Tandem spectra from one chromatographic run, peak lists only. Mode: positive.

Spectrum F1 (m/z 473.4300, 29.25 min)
```text
> 163.150 5
> 237.206 11
> 244.227 25
> 337.391 6
> 347.395 10
> 361.227 6
> 385.761 6
> 403.318 6
> 413.442 8
> 414.292 7
> 417.363 100
> 418.443 6
> 428.433 19
> 437.502 7
> 445.545 6
> 455.482 100
> 456.474 37
> 457.377 7
```

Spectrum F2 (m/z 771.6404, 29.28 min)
```text
> 397.423 15
> 489.389 21
> 630.797 32
> 643.595 15
> 653.827 14
> 659.756 40
> 683.714 37
> 697.636 29
> 699.718 21
> 711.452 41
> 712.668 27
> 713.284 23
> 713.916 24
> 740.700 16
> 753.828 100
> 754.700 29
> 758.389 14
> 762.753 20
```

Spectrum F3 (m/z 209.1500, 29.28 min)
```text
> 93.007 4
> 109.107 17
> 115.110 3
> 117.131 8
> 127.164 12
> 133.171 13
> 139.124 10
> 149.189 87
> 153.187 44
> 190.077 3
> 192.191 100
```

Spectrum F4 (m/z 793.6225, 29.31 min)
```text
> 337.386 28
> 537.469 21
> 591.403 14
> 607.662 15
> 608.786 68
> 679.664 12
> 701.686 15
> 706.740 13
> 708.677 25
> 735.734 24
> 747.912 15
> 750.780 24
> 755.743 14
> 757.641 20
> 762.023 18
> 775.750 100
> 776.721 16
> 784.931 21
```

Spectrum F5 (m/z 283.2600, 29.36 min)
```text
> 111.148 3
> 115.154 3
> 125.162 7
> 129.159 7
> 143.189 10
> 153.189 7
> 157.207 18
> 171.184 24
> 177.227 5
> 181.168 6
> 183.167 3
> 199.221 47
> 205.205 3
> 209.102 4
> 227.244 27
> 237.277 2
> 241.232 11
> 247.308 100
```

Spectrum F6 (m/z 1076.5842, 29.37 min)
```text
> 325.333 4
> 327.311 4
> 341.350 7
> 475.475 3
> 569.607 6
> 609.595 4
> 611.622 5
> 625.577 13
> 741.741 10
> 755.756 7
> 759.747 24
> 775.696 7
> 909.726 23
> 947.885 7
> 1003.851 11
> 1041.864 22
> 1058.667 6
> 1059.849 100
```

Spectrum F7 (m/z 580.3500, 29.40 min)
```text
> 195.084 100
> 309.327 40
> 310.346 20
> 395.476 5
> 431.359 7
> 488.548 5
> 517.578 15
> 519.833 7
> 520.686 12
> 522.595 12
> 525.319 56
> 534.667 5
> 535.562 7
> 545.612 8
> 561.665 26
> 562.566 56
> 563.547 28
> 571.274 5
```

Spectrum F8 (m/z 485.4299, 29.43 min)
```text
> 100.114 65
> 198.253 23
> 228.280 46
> 244.125 48
> 298.339 84
> 326.385 33
> 359.339 25
> 401.188 12
> 422.494 27
> 425.189 24
> 426.673 17
> 427.505 54
> 429.434 52
> 439.440 20
> 449.458 12
> 466.747 26
> 467.520 100
> 468.524 83
```

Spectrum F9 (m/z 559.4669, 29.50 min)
```text
> 364.420 4
> 429.375 4
> 431.148 5
> 438.290 5
> 457.455 4
> 459.463 5
> 499.455 12
> 501.372 20
> 503.484 9
> 513.564 8
> 514.531 6
> 515.525 5
> 523.946 12
> 527.559 6
> 541.514 100
> 542.505 51
> 543.407 5
> 550.988 6
```

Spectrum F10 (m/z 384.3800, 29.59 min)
```text
> 103.104 30
> 109.141 6
> 149.178 4
> 175.143 26
> 176.090 6
> 211.255 5
> 249.192 4
> 254.748 3
> 269.254 3
> 281.316 4
> 309.381 5
> 315.282 8
> 328.326 15
> 337.393 46
> 353.372 3
> 367.416 100
> 368.112 21
> 375.798 3
```

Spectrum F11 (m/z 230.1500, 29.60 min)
```text
> 112.139 3
> 124.843 3
> 169.176 3
> 170.201 10
> 193.218 5
> 196.234 3
> 202.246 7
> 210.186 3
> 212.121 52
> 213.188 100
> 213.919 6
```

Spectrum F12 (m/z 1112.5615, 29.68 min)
```text
> 310.765 21
> 629.902 17
> 689.088 14
> 690.682 15
> 788.690 12
> 821.800 23
> 870.210 22
> 938.767 16
> 1025.414 15
> 1026.783 21
> 1032.107 20
> 1064.420 35
> 1065.036 52
> 1067.245 42
> 1077.676 33
> 1095.378 15
> 1096.311 43
> 1097.144 100
```

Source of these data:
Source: Homo sapiens
MS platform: LTQ Orbitrap Velos
Study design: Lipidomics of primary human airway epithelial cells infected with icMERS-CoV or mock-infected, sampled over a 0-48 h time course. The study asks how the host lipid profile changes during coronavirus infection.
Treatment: icMERS-CoV infection
Material: primary human airway epithelial cells
Method: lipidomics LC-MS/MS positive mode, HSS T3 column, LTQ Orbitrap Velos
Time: 12 h
Title: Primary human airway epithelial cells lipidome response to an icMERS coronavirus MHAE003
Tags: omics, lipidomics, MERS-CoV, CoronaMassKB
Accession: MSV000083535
